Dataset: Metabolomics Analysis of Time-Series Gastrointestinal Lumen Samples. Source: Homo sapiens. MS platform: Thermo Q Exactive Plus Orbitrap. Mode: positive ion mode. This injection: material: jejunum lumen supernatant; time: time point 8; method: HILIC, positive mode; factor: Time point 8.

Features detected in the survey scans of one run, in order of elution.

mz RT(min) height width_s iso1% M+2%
245.223 1.17 9.2e5 3 12 -
214.035 1.17 5.5e5 6 - -
335.220 1.17 4.2e5 3 22 -
269.175 1.17 4.0e5 3 21 -
328.249 1.17 3.2e5 3 - -
372.348 1.18 1.0e6 2 25 -
201.160 1.18 5.4e5 2 - -
417.406 1.18 3.7e5 2 27 -
326.254 1.18 2.9e5 2 - -
356.280 1.18 2.8e5 3 - -
88.112 1.19 8.3e5 9 - -
309.228 1.19 6.0e5 2 - -
214.145 1.19 4.8e5 5 - -
283.096 1.19 4.3e5 2 - -
210.007 1.19 3.5e5 2 - -
296.244 1.19 3.0e5 2 - -
186.149 1.20 1.3e6 4 10 -
123.100 1.20 7.5e5 3 - -
303.134 1.20 6.0e5 2 - -
336.076 1.20 5.4e5 2 - -
227.164 1.20 4.0e5 3 19 -
231.207 1.20 3.3e5 4 - -
224.150 1.20 2.8e5 2 - -
340.086 1.20 2.6e5 3 - -
255.160 1.20 2.6e5 3 - -
247.155 1.21 4.4e5 3 - -
636.360 1.21 4.2e5 2 33 -
188.128 1.21 3.7e5 2 - -
242.175 1.21 3.7e5 2 - -
198.149 1.21 2.6e5 2 - -
367.013 1.21 1.2e6 2 17 -
152.128 1.21 7.1e5 2 - -
471.380 1.21 5.7e5 2 35 -
73.065 1.21 5.2e5 2 - -
336.239 1.21 4.8e5 4 - -
196.119 1.21 4.8e5 2 - -
89.060 1.21 4.6e5 3 - -
287.056 1.21 4.3e5 2 - -
268.118 1.21 4.2e5 2 - -
291.181 1.21 4.0e5 2 - -
179.092 1.21 3.5e5 2 - -
347.161 1.21 3.2e5 4 - -
363.263 1.21 2.8e5 2 - -
264.181 1.22 1.7e6 2 14 -
102.128 1.22 1.3e6 8 - -
292.212 1.22 1.1e6 3 - -
269.137 1.22 9.0e5 3 17 -
241.144 1.22 6.1e5 3 16 -
304.213 1.22 2.9e5 5 - -
217.191 1.23 1.6e6 2 10 -
109.101 1.23 1.4e6 2 - -
240.145 1.23 1.0e6 2 - -
155.107 1.23 8.4e5 3 - -
223.118 1.23 6.6e5 2 - -
232.191 1.23 3.9e5 2 - -
77.039 1.24 1.6e6 6 - -
214.032 1.24 5.8e5 12 - -
74.097 1.25 2.1e6 2 - -
94.065 1.25 1.2e6 1 - -
214.102 1.25 1.1e6 127 - -
196.097 1.25 7.3e5 3 - -
207.102 1.25 5.4e5 2 - -
287.140 1.25 3.9e5 3 31 -
80.050 1.25 8.8e5 1 - -
214.149 1.25 5.8e5 5 - -
284.171 1.25 4.9e5 2 - -
142.087 1.25 3.8e5 2 - -
483.377 1.25 2.8e5 3 67 -
101.079 1.26 5.5e5 2 - -
74.097 1.27 2.2e6 8 - -
103.006 1.27 1.1e6 2 - -
368.117 1.27 6.3e5 2 - -
105.003 1.27 3.8e5 2 - -
505.390 1.27 3.2e5 2 - -
203.176 1.27 3.0e5 3 - -
384.275 1.27 2.7e5 2 - -
238.202 1.28 1.7e6 2 12 -
210.171 1.28 1.5e6 2 - -
158.118 1.28 1.5e6 3 7 -
436.255 1.28 1.3e6 2 21 -
464.286 1.28 8.5e5 2 19 -
95.086 1.28 7.4e5 3 5 -
117.091 1.28 6.6e5 2 - -
441.210 1.28 4.5e5 2 - -
196.085 1.28 4.4e5 2 - -
237.170 1.28 4.3e5 3 - -
141.091 1.28 3.7e5 4 - -
214.036 1.28 3.4e5 3 - -
216.196 1.30 2.5e6 2 12 -
252.054 1.30 7.8e5 2 - -
101.079 1.30 5.9e5 2 - -
261.254 1.30 4.3e5 2 - -
527.403 1.30 3.6e5 2 51 -
272.201 1.30 3.0e5 2 - -
514.138 1.30 2.9e5 2 - -
218.118 1.30 2.6e5 2 - -
383.007 1.30 2.0e6 2 17 -
77.039 1.30 1.4e6 5 - -
88.112 1.30 7.6e5 3 - -
124.040 1.30 3.0e5 2 - -
303.051 1.30 2.9e5 2 - -
214.109 1.30 2.7e5 24 - -
344.150 1.31 3.5e5 2 - -
390.286 1.31 2.7e5 2 - -
434.076 1.32 4.2e5 4 - -
549.417 1.32 3.3e5 2 57 -
226.165 1.32 3.1e5 2 - -
209.139 1.33 6.0e5 2 - -
417.049 1.33 2.6e5 2 - -
101.079 1.33 5.7e5 3 - -
272.223 1.34 2.0e6 2 14 -
254.212 1.34 7.5e5 2 15 -
197.081 1.34 5.8e5 2 - -
317.281 1.34 5.7e5 2 - -
571.430 1.34 3.9e5 2 61 -
329.133 1.34 3.2e5 5 26 -
202.181 1.34 2.6e5 2 - -
226.054 1.35 1.1e6 2 13 -
60.045 1.35 8.1e5 22 - -
271.112 1.35 3.2e5 2 - -
354.119 1.36 3.8e5 2 - -
214.029 1.36 2.9e5 4 - -
268.176 1.36 2.9e5 3 - -
211.144 1.36 2.8e5 2 - -
144.066 1.36 2.4e6 2 6 -
209.093 1.36 1.3e6 3 12 -
254.150 1.36 4.1e5 3 - -
144.102 1.36 3.8e5 6 - -
84.045 1.36 2.8e5 3 - -
110.060 1.37 7.0e5 1 - -
564.303 1.37 3.7e5 2 - -
317.197 1.37 3.1e5 2 - -
362.254 1.37 2.6e5 2 - -
102.128 1.38 1.2e6 4 - -
258.207 1.38 7.9e5 2 14 -
338.139 1.38 5.9e5 2 - -
342.192 1.38 3.7e5 2 - -
240.196 1.38 3.6e5 2 - -
593.443 1.38 3.4e5 2 83 -
334.223 1.38 3.3e5 2 - -
121.065 1.38 3.0e5 3 - -
468.245 1.38 2.8e5 2 - -
168.066 1.38 1.9e6 2 8 -
293.081 1.38 1.1e6 2 14 -
185.081 1.38 7.8e5 2 12 -
270.005 1.38 6.7e5 2 - -
230.140 1.38 4.1e5 4 - -
282.076 1.38 4.0e5 2 - -
153.074 1.39 1.2e6 3 - -
88.112 1.39 7.5e5 2 - -
338.160 1.39 5.2e5 3 17 -
388.176 1.39 3.2e5 2 - -
134.060 1.40 3.4e5 2 - -
404.302 1.40 3.2e5 2 - -
188.165 1.40 2.6e5 2 - -
74.097 1.41 2.1e6 10 - -
101.079 1.41 6.2e5 13 - -
374.128 1.41 4.1e5 2 20 -
163.148 1.41 2.8e5 2 - -
266.173 1.42 1.3e6 2 - -
127.076 1.42 1.2e6 1 8 -
164.071 1.42 1.0e6 2 13 -
224.092 1.42 7.5e5 3 11 -
180.175 1.42 6.2e5 2 - -
208.170 1.42 5.2e5 2 - -
162.055 1.42 5.1e5 2 - -
61.046 1.42 4.8e5 2 - -
61.047 1.42 2.9e5 2 - -
209.154 1.42 2.6e5 2 - -
397.023 1.43 7.9e5 2 - -
123.100 1.43 7.8e5 5 - -
317.066 1.43 4.6e5 2 - -
637.469 1.43 3.8e5 2 63 -
198.059 1.43 3.5e5 2 - -
88.112 1.44 7.6e5 4 - -
322.167 1.44 6.9e5 2 - -
370.096 1.44 4.4e5 3 30 -
290.139 1.44 2.9e5 2 - -
294.136 1.44 2.9e5 2 - -
422.076 1.44 2.7e5 3 - -
379.139 1.44 2.7e5 2 - -
659.483 1.44 2.7e5 2 72 -
92.037 1.44 2.7e5 7 - -
118.065 1.46 2.4e6 2 - -
434.076 1.47 8.7e5 2 - -
214.145 1.47 4.3e5 5 - -
438.359 1.47 4.2e5 2 - -
372.275 1.47 3.6e5 2 - -
252.158 1.47 3.0e5 2 - -
412.245 1.47 6.6e5 2 - -
372.145 1.47 6.3e5 2 17 -
319.129 1.47 4.2e5 4 20 -
457.303 1.47 2.9e5 3 - -
450.271 1.49 4.4e5 2 - -
214.035 1.49 4.4e5 9 - -
364.198 1.49 4.4e5 2 - -
208.097 1.49 3.5e5 2 - -
254.010 1.50 7.9e5 3 - -
322.144 1.50 7.9e5 2 - -
214.033 1.50 6.0e5 12 - -
